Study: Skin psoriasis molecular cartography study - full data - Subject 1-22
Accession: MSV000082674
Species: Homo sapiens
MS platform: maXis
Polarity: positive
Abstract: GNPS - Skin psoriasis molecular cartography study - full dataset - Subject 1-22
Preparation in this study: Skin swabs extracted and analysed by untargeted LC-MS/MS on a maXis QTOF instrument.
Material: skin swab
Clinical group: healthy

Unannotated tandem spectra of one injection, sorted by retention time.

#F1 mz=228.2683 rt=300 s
228.2686 / 999

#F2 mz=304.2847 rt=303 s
107.0496 / 104, 204.0187 / 61, 256.2578 / 108, 264.0850 / 87, 268.2578 / 112, 286.2690 / 152,
304.2816 / 999

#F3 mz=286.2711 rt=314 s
95.0829 / 119, 125.0570 / 49, 175.0369 / 37, 183.1810 / 38, 212.0045 / 62, 226.0599 / 75,
228.0344 / 47, 238.2529 / 36, 242.1723 / 24, 249.0978 / 41, 250.2538 / 39, 251.2542 / 25,
268.2639 / 999, 269.2604 / 159, 270.9403 / 56, 278.0211 / 49, 280.0278 / 69, 286.2694 / 191

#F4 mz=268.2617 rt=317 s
121.1036 / 868, 216.9757 / 835, 238.2523 / 999

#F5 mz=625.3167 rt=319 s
226.9144 / 49, 227.9335 / 42, 228.9087 / 42, 248.9805 / 63, 251.1328 / 39, 269.9406 / 56,
274.9292 / 63, 286.9322 / 49, 289.9429 / 49, 290.9265 / 66, 311.9412 / 54, 331.9515 / 100,
351.9545 / 79, 351.9667 / 100, 393.9758 / 62, 437.2169 / 109, 539.9768 / 56, 540.0151 / 161,
622.0274 / 999, 623.0317 / 624, 623.3309 / 42, 625.3248 / 520

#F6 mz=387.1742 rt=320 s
113.0604 / 130, 119.0494 / 612, 202.0581 / 125, 233.1001 / 47, 239.1237 / 105, 267.1222 / 999,
269.0434 / 60, 293.2183 / 97, 303.1838 / 63, 315.2706 / 85, 325.2093 / 60

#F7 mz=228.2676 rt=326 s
85.0687 / 71, 94.0655 / 59, 109.0987 / 69, 149.1324 / 104, 228.2714 / 999

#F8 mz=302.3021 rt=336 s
95.0111 / 25, 98.0709 / 130, 195.1335 / 64, 213.1544 / 26, 240.2245 / 93, 254.2776 / 72,
266.2935 / 46, 284.1493 / 51, 284.2931 / 372, 284.3195 / 74, 285.1859 / 79, 285.2969 / 103,
302.3030 / 999

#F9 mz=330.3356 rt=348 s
193.0404 / 437, 201.1196 / 574, 207.1274 / 924, 223.0986 / 999, 313.2696 / 500

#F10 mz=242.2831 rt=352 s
119.0826 / 109, 125.0290 / 58, 155.1396 / 102, 183.0652 / 73, 184.1009 / 164, 193.0252 / 135,
203.1529 / 31, 223.0908 / 42, 242.2865 / 999

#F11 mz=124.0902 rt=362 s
124.0293 / 161, 124.0429 / 133, 124.0888 / 999

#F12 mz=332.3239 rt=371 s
91.0541 / 650, 196.1152 / 51, 212.2316 / 35, 240.2695 / 999, 241.2768 / 348, 285.1077 / 36,
330.1686 / 40, 330.2088 / 37

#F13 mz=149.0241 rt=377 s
148.0905 / 165, 149.0240 / 999, 149.0720 / 107

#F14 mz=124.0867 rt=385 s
123.0900 / 88, 124.0361 / 174, 124.0872 / 999, 124.5638 / 21

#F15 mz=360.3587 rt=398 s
89.0575 / 137, 91.0568 / 707, 137.0617 / 110, 200.0354 / 116, 240.2700 / 146, 257.2546 / 97,
263.1583 / 165, 265.8420 / 143, 268.3019 / 999, 268.9760 / 64, 269.2992 / 289, 270.3264 / 158,
300.1373 / 198, 302.0905 / 101, 343.2272 / 152, 358.2962 / 149, 358.3817 / 119

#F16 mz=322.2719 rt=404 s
123.0738 / 70, 138.0943 / 123, 183.1709 / 58, 235.1283 / 77, 263.1465 / 122, 307.2161 / 143,
322.2695 / 999

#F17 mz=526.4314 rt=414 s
133.0852 / 506, 157.0268 / 158, 177.1139 / 313, 183.2093 / 139, 204.9011 / 74, 215.1758 / 126,
270.1232 / 171, 271.2637 / 97, 315.2979 / 155, 327.2033 / 210, 335.1781 / 113, 358.0961 / 151,
367.2635 / 155, 413.2482 / 135, 451.3153 / 171, 507.0190 / 213, 509.4050 / 999, 510.4436 / 119,
511.3357 / 119, 512.9100 / 48, 518.0352 / 39, 526.4385 / 951

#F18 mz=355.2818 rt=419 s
93.0352 / 40, 97.1006 / 47, 99.0619 / 51, 113.0824 / 45, 114.0750 / 63, 135.0842 / 44,
145.1047 / 46, 148.0767 / 42, 169.1269 / 50, 203.1052 / 42, 205.0121 / 37, 215.9947 / 35,
245.2298 / 67, 281.1427 / 52, 313.2879 / 150, 314.2892 / 39, 327.1805 / 61, 331.3004 / 329,
332.3072 / 137, 350.3109 / 47, 353.2926 / 51, 355.2806 / 999

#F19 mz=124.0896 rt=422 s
107.0630 / 71, 124.0872 / 999

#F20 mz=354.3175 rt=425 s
77.0059 / 59, 79.0065 / 54, 95.0147 / 54, 103.0621 / 44, 117.0748 / 70, 147.0842 / 130,
181.0855 / 47, 203.1474 / 49, 226.0033 / 49, 233.0804 / 41, 254.1022 / 69, 261.2310 / 53,
291.1481 / 46, 295.2782 / 49, 313.2917 / 70, 315.3018 / 46, 319.3000 / 42, 331.3045 / 977,
332.2989 / 148, 337.2901 / 48, 349.3258 / 65, 354.3185 / 999

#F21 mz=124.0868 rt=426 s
124.0333 / 175, 124.0871 / 999

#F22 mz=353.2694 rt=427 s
97.0973 / 51, 112.1192 / 20, 147.0847 / 71, 148.0829 / 52, 149.0982 / 18, 193.1977 / 50,
245.2291 / 23, 252.1188 / 24, 266.0281 / 49, 295.1540 / 39, 313.2910 / 204, 314.2943 / 35,
314.3154 / 32, 331.3018 / 508, 331.7469 / 19, 332.3023 / 192, 342.0981 / 54, 349.3165 / 36,
350.3228 / 66, 353.2670 / 999

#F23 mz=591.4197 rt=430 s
142.0399 / 29, 173.1582 / 28, 187.1142 / 29, 204.0975 / 31, 211.1512 / 36, 238.0853 / 28,
253.1882 / 29, 273.2613 / 60, 291.2411 / 41, 393.3570 / 81, 411.3642 / 999, 412.3652 / 442,
413.3722 / 89, 414.3815 / 37, 427.3682 / 45, 429.3724 / 83, 441.3123 / 31, 553.2280 / 33,
575.2516 / 41, 589.4338 / 117, 589.5139 / 42, 591.4248 / 176

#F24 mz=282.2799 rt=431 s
93.0710 / 84, 111.1159 / 101, 121.0966 / 149, 123.1155 / 136, 126.1370 / 136, 137.1307 / 97,
149.1278 / 108, 163.1488 / 84, 171.1757 / 65, 178.1676 / 58, 184.1722 / 125, 205.1985 / 125,
223.1027 / 78, 247.2453 / 134, 265.2513 / 104, 266.2557 / 140, 282.2762 / 999

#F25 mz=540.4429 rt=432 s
109.1027 / 91, 133.0839 / 271, 135.0965 / 87, 177.1134 / 179, 198.2247 / 77, 207.0968 / 62,
211.0513 / 205, 229.1089 / 75, 243.9442 / 94, 266.2525 / 78, 267.2417 / 93, 295.1528 / 77,
299.3025 / 62, 313.2899 / 106, 314.1715 / 86, 327.2043 / 161, 383.2970 / 91, 410.1137 / 69,
497.2867 / 80, 523.4235 / 999, 524.4274 / 368, 538.3408 / 93

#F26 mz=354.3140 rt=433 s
77.0052 / 100, 97.0998 / 87, 101.0964 / 66, 113.0398 / 92, 113.0732 / 102, 117.0728 / 67,
147.0768 / 99, 157.1064 / 140, 161.0953 / 81, 211.0971 / 66, 229.1956 / 150, 275.2430 / 91,
297.1703 / 81, 306.2847 / 74, 313.2922 / 263, 330.2754 / 79, 331.3031 / 999, 331.3861 / 69,
332.3059 / 146, 333.3004 / 82, 334.2700 / 69, 349.3201 / 117

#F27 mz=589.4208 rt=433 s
87.0444 / 37, 133.0843 / 24, 144.0796 / 44, 183.1448 / 31, 233.1842 / 25, 244.0932 / 23,
280.2326 / 25, 307.1879 / 26, 313.2719 / 31, 393.3722 / 21, 411.3064 / 24, 411.3593 / 88,
412.3678 / 33, 443.3212 / 23, 449.3770 / 37, 457.3211 / 39, 489.3260 / 22, 530.3523 / 20,
581.8015 / 21, 586.4637 / 29, 587.8068 / 22, 589.4282 / 999

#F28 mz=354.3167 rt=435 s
92.0588 / 111, 132.0882 / 64, 135.0868 / 104, 153.1610 / 95, 179.0670 / 69, 203.0299 / 55,
240.2203 / 74, 253.2846 / 80, 256.1233 / 109, 261.2310 / 71, 271.2512 / 54, 312.2093 / 92,
312.2886 / 61, 313.2937 / 104, 321.3148 / 117, 330.2905 / 61, 331.3031 / 510, 332.3089 / 343,
333.3024 / 73, 339.2958 / 55, 350.3129 / 96, 354.3211 / 999

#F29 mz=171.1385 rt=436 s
130.0204 / 164, 171.1373 / 999

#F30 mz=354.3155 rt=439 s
113.0744 / 153, 117.0740 / 205, 131.0883 / 86, 140.0422 / 96, 146.1074 / 90, 147.0857 / 98,
161.0997 / 64, 175.1464 / 64, 177.1318 / 91, 208.1292 / 117, 209.0778 / 69, 235.1269 / 93,
295.2745 / 105, 313.2904 / 284, 313.6628 / 60, 314.2926 / 150, 319.3094 / 79, 331.3062 / 928,
332.3076 / 152, 333.3078 / 76, 350.3336 / 143, 354.3200 / 999

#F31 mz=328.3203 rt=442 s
183.0621 / 166, 207.1219 / 139, 208.7920 / 55, 255.1832 / 128, 326.2688 / 93, 328.3175 / 999

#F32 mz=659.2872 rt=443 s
208.1083 / 75, 223.1305 / 73, 240.1438 / 67, 265.1562 / 53, 268.1180 / 68, 323.2050 / 47,
331.2243 / 60, 371.1687 / 49, 379.0500 / 95, 380.2863 / 43, 405.1755 / 67, 443.3588 / 48,
469.3257 / 65, 485.3825 / 45, 525.4282 / 44, 581.2417 / 47, 623.3371 / 53, 625.4344 / 61,
638.3107 / 65, 655.4822 / 88, 656.9064 / 109, 659.2811 / 999

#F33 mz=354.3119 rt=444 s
77.0042 / 39, 95.0150 / 105, 97.1027 / 76, 107.0538 / 58, 117.0752 / 55, 118.0746 / 60,
131.0931 / 91, 147.0840 / 170, 150.1060 / 31, 153.1677 / 50, 167.0933 / 50, 184.2132 / 46,
254.1058 / 31, 313.2994 / 270, 314.2939 / 194, 330.7711 / 46, 331.3027 / 999, 331.4016 / 45,
332.3037 / 328, 333.3093 / 113, 349.3198 / 34, 354.3157 / 993

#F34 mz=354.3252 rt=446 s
95.0153 / 164, 97.0462 / 56, 101.0432 / 76, 111.0623 / 68, 113.0809 / 78, 121.0692 / 59,
125.1348 / 80, 129.0791 / 80, 133.0816 / 52, 147.0883 / 83, 148.0897 / 53, 236.1335 / 69,
251.2724 / 106, 310.3106 / 56, 313.2948 / 193, 314.2927 / 63, 331.3034 / 999, 332.3097 / 258,
334.3217 / 64, 335.2160 / 52, 336.3072 / 86, 349.3113 / 108

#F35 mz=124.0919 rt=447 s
84.0440 / 36, 116.9715 / 34, 124.0891 / 999

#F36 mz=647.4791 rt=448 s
89.0623 / 40, 97.0991 / 20, 115.0779 / 20, 117.0927 / 34, 133.0840 / 90, 177.1138 / 85,
178.1190 / 23, 221.1382 / 22, 225.2548 / 60, 276.1722 / 24, 283.1808 / 31, 377.2162 / 29,
421.2449 / 25, 471.3289 / 27, 637.4436 / 26, 639.3589 / 20, 639.4327 / 31, 640.4308 / 26,
644.5251 / 27, 645.4061 / 36, 645.4626 / 54, 647.4702 / 999

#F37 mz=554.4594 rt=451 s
89.0628 / 259, 133.0870 / 259, 177.1150 / 268, 207.0269 / 97, 208.0365 / 103, 208.1118 / 96,
250.9657 / 59, 271.1308 / 124, 285.0125 / 99, 297.0783 / 89, 299.0532 / 151, 299.2863 / 104,
327.1961 / 136, 355.0662 / 171, 371.1072 / 153, 372.0959 / 219, 481.3759 / 56, 495.3862 / 87,
537.4332 / 966, 538.4312 / 336, 540.4458 / 57, 554.4626 / 999

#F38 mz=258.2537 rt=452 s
93.0688 / 380, 103.0736 / 367, 113.1325 / 329, 121.0999 / 226, 139.1136 / 316, 167.1427 / 387,
181.1571 / 412, 217.1089 / 290, 237.2132 / 342, 258.2511 / 999

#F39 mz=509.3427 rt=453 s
97.1002 / 133, 109.0991 / 159, 177.1140 / 200, 193.1500 / 190, 221.1381 / 146, 237.0173 / 166,
253.1123 / 130, 275.1670 / 148, 283.1759 / 146, 303.0927 / 125, 313.2772 / 112, 315.0595 / 96,
337.2837 / 96, 446.3246 / 125, 447.2328 / 151, 449.3443 / 117, 449.3897 / 109, 493.4113 / 510,
494.4146 / 203, 506.3336 / 127, 507.3354 / 356, 509.3478 / 999

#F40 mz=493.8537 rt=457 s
89.0593 / 850, 125.1337 / 369, 133.0878 / 915, 135.1046 / 308, 175.0902 / 476, 177.1120 / 551,
199.1257 / 392, 221.1367 / 999, 232.1265 / 388, 283.1812 / 644, 320.1887 / 318, 336.1878 / 336,
358.3320 / 345, 363.2173 / 336, 377.2187 / 784, 377.2728 / 434, 463.3202 / 350, 481.2599 / 654,
483.3557 / 355, 485.3703 / 430, 485.8395 / 364, 493.8610 / 541

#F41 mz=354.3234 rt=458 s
77.0078 / 53, 95.0097 / 49, 97.1034 / 91, 99.0627 / 108, 113.0744 / 44, 131.0870 / 37,
135.1218 / 65, 136.0899 / 47, 149.0833 / 58, 168.1854 / 58, 195.1484 / 60, 204.1810 / 59,
295.2184 / 52, 296.2965 / 42, 313.2874 / 242, 329.2854 / 49, 331.3019 / 999, 332.3024 / 167,
335.2961 / 43, 349.3114 / 64, 350.3072 / 48, 354.3211 / 670

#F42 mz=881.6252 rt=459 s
115.0702 / 13, 157.0984 / 13, 174.0981 / 11, 187.1441 / 14, 258.1329 / 11, 285.1354 / 11,
291.2082 / 12, 371.2332 / 11, 426.2246 / 15, 433.3296 / 10, 434.3358 / 13, 441.2743 / 12,
507.2823 / 11, 534.8928 / 10, 623.4806 / 14, 661.4437 / 10, 661.4860 / 11, 877.6636 / 50,
878.6605 / 28, 879.6051 / 11, 879.6650 / 20, 881.6184 / 999

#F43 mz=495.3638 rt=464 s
179.0702 / 63, 197.0571 / 53, 203.1096 / 87, 218.1504 / 55, 223.0902 / 40, 239.1297 / 55,
298.1603 / 86, 310.3129 / 50, 313.2863 / 39, 381.2826 / 168, 395.2824 / 79, 423.2960 / 66,
430.2541 / 77, 435.2856 / 100, 495.3708 / 999

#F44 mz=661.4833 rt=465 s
116.0781 / 41, 184.0749 / 52, 267.1788 / 35, 283.8320 / 32, 301.1195 / 26, 301.1731 / 25,
371.2868 / 34, 379.8717 / 32, 388.2460 / 31, 405.2930 / 30, 425.3701 / 33, 455.3681 / 39,
471.3867 / 36, 521.3967 / 27, 524.3689 / 39, 538.9299 / 34, 607.3998 / 26, 617.3679 / 39,
626.4239 / 27, 643.4393 / 25, 659.4331 / 25, 661.4866 / 999

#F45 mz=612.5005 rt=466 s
81.0693 / 97, 89.0634 / 148, 95.0848 / 100, 123.0423 / 114, 133.0838 / 242, 165.1258 / 93,
173.0976 / 97, 177.1149 / 211, 199.0951 / 97, 205.0788 / 106, 283.1847 / 264, 313.3137 / 100,
398.2586 / 162, 409.3578 / 106, 427.3953 / 106, 443.0457 / 100, 463.4061 / 91, 541.4153 / 95,
595.4719 / 469, 596.4820 / 191, 609.4738 / 154, 612.5041 / 999

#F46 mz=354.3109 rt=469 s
98.1048 / 80, 117.0660 / 54, 121.0569 / 94, 125.1304 / 58, 127.0959 / 58, 133.0852 / 41,
147.0839 / 80, 157.1075 / 52, 189.1714 / 58, 220.1353 / 65, 245.2401 / 37, 293.2632 / 64,
296.2780 / 73, 309.2560 / 50, 311.2701 / 24, 313.2919 / 416, 331.3001 / 999, 332.3073 / 361,
333.3113 / 74, 349.3077 / 44

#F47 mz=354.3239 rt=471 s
96.0196 / 41, 99.0627 / 133, 113.0828 / 57, 132.0984 / 44, 141.1110 / 36, 147.0830 / 110,
148.9373 / 54, 165.0566 / 32, 177.1315 / 50, 230.1312 / 49, 235.2388 / 50, 271.1693 / 40,
295.2858 / 57, 296.2768 / 34, 313.2794 / 31, 319.1852 / 40, 331.3040 / 999, 331.3535 / 42,
332.3055 / 349, 339.3298 / 33, 341.9181 / 45, 354.3196 / 751

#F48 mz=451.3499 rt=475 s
107.0845 / 270, 123.1147 / 215, 149.1246 / 138, 165.0545 / 119, 171.1233 / 124, 174.1342 / 138,
177.1654 / 279, 187.1481 / 343, 189.1671 / 224, 191.1816 / 138, 201.1662 / 360, 203.1778 / 134,
247.2443 / 176, 283.2634 / 114, 285.1835 / 124, 287.2186 / 148, 335.1657 / 114, 367.2665 / 143,
391.3416 / 217, 449.3269 / 153, 449.4673 / 119, 451.3554 / 999

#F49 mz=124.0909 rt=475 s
123.0955 / 29, 124.0388 / 175, 124.0874 / 999, 124.2181 / 20

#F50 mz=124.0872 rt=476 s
83.0619 / 42, 124.0870 / 999

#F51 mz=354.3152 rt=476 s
95.0143 / 28, 97.0494 / 31, 111.1190 / 45, 117.0745 / 70, 131.0905 / 46, 132.0919 / 27,
145.1045 / 26, 153.1601 / 31, 161.0970 / 21, 163.1201 / 24, 177.1330 / 36, 211.0969 / 22,
230.1440 / 26, 245.2284 / 18, 295.2895 / 50, 313.2948 / 106, 314.2862 / 32, 331.3023 / 814,
332.3068 / 267, 333.3060 / 19, 349.3167 / 127, 354.3188 / 999

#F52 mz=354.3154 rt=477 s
101.0424 / 50, 109.0307 / 64, 117.0769 / 104, 127.0549 / 57, 127.0904 / 126, 131.0881 / 45,
207.1227 / 56, 216.1769 / 50, 223.1276 / 78, 229.2085 / 52, 241.1996 / 42, 245.2339 / 41,
254.8653 / 45, 257.8835 / 41, 297.2883 / 41, 313.2957 / 136, 314.2943 / 57, 315.2868 / 53,
331.3040 / 615, 332.3039 / 160, 350.3081 / 86, 354.3171 / 999

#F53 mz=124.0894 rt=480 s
83.0611 / 19, 124.0865 / 999

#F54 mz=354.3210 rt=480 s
77.0072 / 41, 87.0296 / 41, 97.0469 / 31, 99.0631 / 33, 115.0563 / 36, 117.0730 / 42,
121.0659 / 38, 125.1354 / 39, 131.0883 / 54, 135.0803 / 38, 147.0824 / 56, 197.0862 / 33,
211.0432 / 33, 245.2273 / 35, 265.2212 / 34, 313.2928 / 295, 314.2940 / 133, 331.3026 / 999,
332.3046 / 116, 333.3014 / 67, 336.3092 / 57, 354.3169 / 883

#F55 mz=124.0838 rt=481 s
83.0607 / 36, 124.0870 / 999

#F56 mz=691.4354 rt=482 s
95.0491 / 38, 124.0922 / 45, 209.0800 / 164, 210.0902 / 59, 211.0909 / 75, 223.0928 / 67,
223.1445 / 51, 227.1316 / 43, 249.1031 / 44, 406.1868 / 33, 435.1942 / 103, 473.8893 / 38,
483.3780 / 49, 503.3310 / 34, 505.3480 / 79, 577.4156 / 40, 579.4519 / 36, 653.4462 / 33,
655.4706 / 32, 688.4300 / 33, 689.4412 / 146, 691.4382 / 999

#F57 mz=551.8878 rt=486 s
89.0606 / 680, 117.0899 / 190, 133.0845 / 999, 177.1132 / 738, 188.1054 / 203, 221.1417 / 364,
243.1568 / 257, 254.1422 / 319, 333.1846 / 199, 334.1823 / 203, 341.3347 / 550, 377.2136 / 336,
406.2505 / 242, 413.2914 / 282, 417.2461 / 398, 457.3154 / 214, 541.3952 / 210, 543.3851 / 768,
543.8760 / 212, 549.3716 / 394, 550.3820 / 460, 551.8876 / 400

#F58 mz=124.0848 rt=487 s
107.0583 / 45, 115.9631 / 23, 124.0875 / 999

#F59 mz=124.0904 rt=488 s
124.0355 / 19, 124.0862 / 999, 124.1090 / 30, 124.1259 / 11, 124.1664 / 10

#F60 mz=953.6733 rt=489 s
101.0681 / 15, 117.0920 / 27, 175.1280 / 19, 178.1198 / 25, 195.1481 / 22, 245.1213 / 18,
266.0835 / 16, 289.2002 / 21, 337.0327 / 20, 349.2650 / 20, 410.2082 / 18, 425.3423 / 15,
432.2225 / 16, 452.1373 / 15, 667.5494 / 16, 681.3781 / 19, 791.5836 / 15, 859.5255 / 15,
932.6853 / 17, 949.7213 / 45, 950.7197 / 44, 953.6763 / 999

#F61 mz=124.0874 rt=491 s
123.0935 / 25, 124.0358 / 118, 124.0875 / 999, 124.3980 / 15

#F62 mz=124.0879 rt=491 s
123.0933 / 37, 124.0388 / 124, 124.0883 / 999

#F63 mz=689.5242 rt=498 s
123.0773 / 39, 176.1273 / 69, 177.1080 / 33, 210.1639 / 52, 214.1181 / 28, 249.1209 / 27,
277.1873 / 25, 283.1537 / 29, 347.1698 / 44, 355.2343 / 40, 371.0220 / 45, 447.3326 / 25,
483.3710 / 25, 505.3556 / 39, 545.0811 / 28, 565.4240 / 23, 633.3576 / 23, 645.4121 / 31,
654.4059 / 26, 686.5455 / 23, 687.4367 / 53, 689.5161 / 999
